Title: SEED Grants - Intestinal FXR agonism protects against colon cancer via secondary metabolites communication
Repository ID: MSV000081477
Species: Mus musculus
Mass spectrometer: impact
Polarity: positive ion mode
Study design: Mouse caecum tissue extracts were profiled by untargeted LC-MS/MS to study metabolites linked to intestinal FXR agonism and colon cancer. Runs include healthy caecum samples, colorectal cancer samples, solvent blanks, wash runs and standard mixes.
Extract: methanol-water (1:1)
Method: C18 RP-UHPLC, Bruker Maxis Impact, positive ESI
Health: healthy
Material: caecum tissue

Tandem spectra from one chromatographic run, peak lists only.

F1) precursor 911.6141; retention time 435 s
136.075;51
165.053;34
182.081;100
183.084;11
203.179;13
269.225;11
287.237;15
466.292;33
467.294;15
468.308;13

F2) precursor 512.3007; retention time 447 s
104.108;3
184.072;7
197.118;34
198.121;5
210.127;7
211.133;100
212.137;15
239.165;5
510.392;3
512.299;18

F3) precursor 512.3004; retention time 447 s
104.107;7
184.072;15
197.117;31
198.121;5
210.127;7
211.133;100
212.137;15
239.165;6
510.391;4
512.302;23

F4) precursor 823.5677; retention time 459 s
104.054;14
133.032;14
150.058;100
151.061;6
263.236;5
364.284;27
365.287;6
366.282;6
412.287;26
413.289;6

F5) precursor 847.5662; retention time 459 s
104.053;3
133.032;4
150.058;20
203.178;2
287.234;3
364.282;2
434.269;100
435.272;29
436.271;9

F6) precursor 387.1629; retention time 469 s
140.984;100
142.997;52
153.993;36
167.000;38
168.006;34
168.993;34
186.990;32
189.005;46
191.005;68
209.012;47

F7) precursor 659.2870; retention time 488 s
139.057;7
147.120;7
243.179;7
344.275;7
351.226;26
360.218;12
363.189;8
369.208;8
657.462;20
659.285;100

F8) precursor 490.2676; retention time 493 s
197.116;10
210.130;6
211.134;100
212.137;22
222.128;3
346.189;4
353.194;4
353.703;9
412.179;3
436.245;7

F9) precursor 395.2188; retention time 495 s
148.963;22
170.996;25
173.009;32
174.989;100
176.987;31
177.003;37
185.011;23
189.005;66
191.002;27
199.025;21

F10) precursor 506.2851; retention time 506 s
197.118;44
198.119;8
210.129;12
211.133;100
212.137;20
362.711;3
496.271;12
497.281;2
498.279;2

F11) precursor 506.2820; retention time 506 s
196.114;6
197.118;38
198.115;3
210.128;17
211.133;100
212.136;20
495.255;5
496.269;16
497.273;4
503.372;4

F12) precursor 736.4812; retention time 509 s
166.093;4
183.104;28
184.072;100
185.117;4
263.235;5
371.869;4
447.346;22
448.345;8
734.462;5
734.581;7

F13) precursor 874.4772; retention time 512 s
210.126;10
211.133;100
212.138;13

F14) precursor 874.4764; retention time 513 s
210.127;11
211.133;100
212.137;17
213.141;2

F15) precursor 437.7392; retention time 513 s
106.074;9
112.999;6
155.017;6
211.133;100
212.138;16
234.090;8
235.096;35
236.098;6
311.280;7
350.756;9

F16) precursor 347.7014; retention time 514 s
149.950;5
179.148;5
180.076;6
182.095;5
196.112;16
197.119;100
198.124;12
210.126;13
211.133;95
212.139;16

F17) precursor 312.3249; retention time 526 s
164.874;6
199.092;6
212.002;6
216.057;5
221.882;12
242.283;8
254.891;5
257.921;6
269.300;7
312.324;100

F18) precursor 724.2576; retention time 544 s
101.072;6
433.122;2
667.199;4
668.195;3
669.204;3
683.232;100
684.238;28
685.230;50
686.236;14

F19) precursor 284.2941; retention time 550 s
192.872;31
194.872;17
202.865;12
210.882;15
228.892;19
229.892;11
233.900;22
248.899;17
266.286;23
284.292;100

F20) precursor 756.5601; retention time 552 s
95.090;3
165.060;3
184.073;6
279.016;2
463.083;3
547.624;3
589.429;3
600.852;2
746.014;2
756.557;100

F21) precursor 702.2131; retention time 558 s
167.055;17
223.063;70
225.041;42
285.013;28
299.061;76
355.070;100
356.071;32
357.067;29
359.027;54
372.109;24

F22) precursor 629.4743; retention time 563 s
91.969;7
197.120;6
212.137;8
223.068;7
335.210;8
342.010;7
349.233;45
350.245;9
371.800;6
629.471;100

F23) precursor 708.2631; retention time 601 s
651.205;12
667.238;100
667.731;7
668.242;41
668.729;6
669.235;47
670.232;14
671.213;4
685.240;8
686.247;8

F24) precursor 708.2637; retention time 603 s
433.117;6
611.175;6
651.208;9
667.235;100
668.238;31
668.739;5
669.232;61
670.239;11
686.246;6
708.266;6

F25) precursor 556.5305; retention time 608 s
252.269;11
264.268;100
265.274;12
282.278;52
283.279;11
300.289;31
318.298;12
520.501;19
538.516;32
539.520;13

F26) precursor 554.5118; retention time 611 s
252.271;43
253.267;6
264.266;100
265.266;8
282.277;21
283.275;6
284.816;12
520.503;6
551.621;6
552.526;9

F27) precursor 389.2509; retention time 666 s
162.051;5
177.165;6
184.035;6
197.074;5
212.113;5
341.189;6
371.260;6
387.232;31
387.270;19
389.248;100

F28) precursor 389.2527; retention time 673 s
135.053;6
162.050;5
178.903;7
184.891;6
249.149;5
313.134;5
329.205;6
387.221;8
387.267;12
389.251;100

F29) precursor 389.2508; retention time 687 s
96.084;5
113.112;6
184.975;5
215.002;5
225.115;7
332.220;8
387.189;7
387.238;16
387.271;17
389.250;100

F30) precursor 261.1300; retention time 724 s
91.048;9
121.064;8
133.075;14
133.092;9
158.071;8
164.069;9
179.101;13
189.087;15
200.094;8
261.130;100

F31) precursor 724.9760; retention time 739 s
582.020;10
602.028;9
637.948;6
681.955;15
683.954;19
685.955;9
701.962;100
702.959;15
703.960;49
711.955;15

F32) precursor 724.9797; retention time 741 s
582.017;9
602.031;6
681.958;16
683.948;27
685.953;7
701.962;100
702.962;21
703.958;48
711.959;13
713.952;6

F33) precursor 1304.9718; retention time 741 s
622.027;4
683.950;19
685.947;10
701.962;100
702.964;11
703.961;46
704.967;7
711.959;12
713.963;3
1304.974;14

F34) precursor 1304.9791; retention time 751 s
253.907;3
683.957;17
685.948;6
701.961;100
702.964;14
703.961;32
704.953;6
711.960;6
713.953;4
1304.977;24
